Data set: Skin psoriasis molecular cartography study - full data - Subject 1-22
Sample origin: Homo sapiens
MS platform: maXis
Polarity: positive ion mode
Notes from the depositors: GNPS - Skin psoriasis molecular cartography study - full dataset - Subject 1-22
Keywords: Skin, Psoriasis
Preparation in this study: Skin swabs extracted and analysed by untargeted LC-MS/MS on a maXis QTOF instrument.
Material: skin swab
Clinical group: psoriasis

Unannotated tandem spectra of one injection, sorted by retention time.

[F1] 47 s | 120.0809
103.053 5
120.081 100

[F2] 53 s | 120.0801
103.058 7
120.081 100

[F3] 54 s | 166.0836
103.056 4
120.081 59
121.086 2
131.050 3
149.061 2
162.008 3
166.086 100

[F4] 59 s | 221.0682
105.020 29
129.020 49
139.002 44
147.028 27
157.016 42
157.051 87
175.065 39
185.044 100
186.045 21
203.050 42

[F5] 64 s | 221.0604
129.020 33
139.004 18
147.036 24
157.017 12
157.049 88
175.027 12
175.061 28
177.098 14
185.047 100
203.054 25

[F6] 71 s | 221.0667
111.007 17
129.017 39
139.002 30
147.026 39
157.010 22
157.048 100
175.062 36
185.041 75
186.048 30
203.059 19

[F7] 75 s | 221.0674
129.018 37
135.078 16
139.001 48
147.031 14
157.008 16
157.051 100
175.022 13
175.057 70
185.043 79
203.053 41

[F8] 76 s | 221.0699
111.007 22
133.051 33
139.007 24
157.012 63
157.049 60
158.040 21
175.062 48
185.042 100
203.054 44
221.069 20

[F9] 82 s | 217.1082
157.962 100
172.083 16
175.996 53
183.104 73
189.039 41
199.076 37
199.125 44

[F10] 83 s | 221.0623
129.020 18
139.002 25
147.029 24
157.009 11
157.050 100
175.027 13
175.060 31
185.043 59
186.048 9
203.050 11

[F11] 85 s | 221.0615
129.015 26
139.001 27
147.033 23
157.013 49
157.049 27
175.060 52
185.044 100
186.048 28
203.053 39
221.061 15

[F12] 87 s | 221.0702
129.021 27
139.003 81
147.026 46
157.012 19
157.050 54
175.061 95
178.985 19
185.045 100
203.059 56
221.068 34

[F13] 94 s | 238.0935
120.081 14
139.002 30
147.027 16
157.050 52
175.023 15
175.060 100
185.046 62
186.047 23
203.055 42
221.063 86

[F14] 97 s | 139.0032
111.006 100

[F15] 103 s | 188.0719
93.069 8
126.092 7
145.956 6
146.060 12
147.064 5
159.968 9
181.958 11
188.073 100

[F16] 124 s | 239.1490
133.084 100
177.110 37
192.101 34
195.117 67
203.131 54

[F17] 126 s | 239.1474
177.111 8
197.095 10
201.009 15
214.917 7
239.146 100

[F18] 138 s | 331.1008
137.057 10
157.064 7
188.149 8
233.076 7
239.225 9
270.913 6
271.042 9
271.078 5
331.097 100

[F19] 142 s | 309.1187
89.058 16
113.024 9
117.090 45
135.099 100
183.022 11
201.039 35
219.049 15
263.112 44
291.100 11
309.115 15

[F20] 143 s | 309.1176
113.028 13
117.090 49
135.103 100
173.054 10
201.033 12
219.048 8
245.095 22
263.111 49
264.115 8
291.106 30

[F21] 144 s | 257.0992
145.113 11
159.124 13
167.092 15
240.167 14
241.104 14
257.103 100

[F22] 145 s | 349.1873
115.081 4
153.055 3
154.057 4
185.085 19
188.092 2
208.182 3
209.067 3
237.117 4
271.078 3
349.183 100

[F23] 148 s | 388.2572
117.091 12
177.105 21
241.015 8
253.128 11
259.080 8
303.179 10
365.075 8
369.183 8
371.224 100
372.232 26

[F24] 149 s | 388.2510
89.059 15
133.090 26
177.110 36
196.071 15
219.096 15
221.135 32
239.153 15
283.179 14
371.229 100
372.239 16

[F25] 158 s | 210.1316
110.061 57
164.100 56
165.094 100
165.214 16
193.143 72

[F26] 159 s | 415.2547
89.061 11
133.085 83
177.114 72
221.144 35
239.155 20
309.855 17
328.218 12
371.226 28
372.239 10
415.258 100

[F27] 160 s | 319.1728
248.010 16
273.023 13
276.040 3
317.016 13
319.172 100

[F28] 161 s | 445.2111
175.076 19
185.138 15
189.096 18
195.036 14
199.114 15
211.115 14
229.131 18
247.129 23
265.142 100
422.970 13

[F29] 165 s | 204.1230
143.097 7
158.119 100
173.055 4
186.114 36
204.126 79

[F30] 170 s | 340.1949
111.044 13
129.055 6
155.071 9
173.080 25
174.086 11
217.108 100
218.107 7
261.130 12
323.170 54
325.171 4
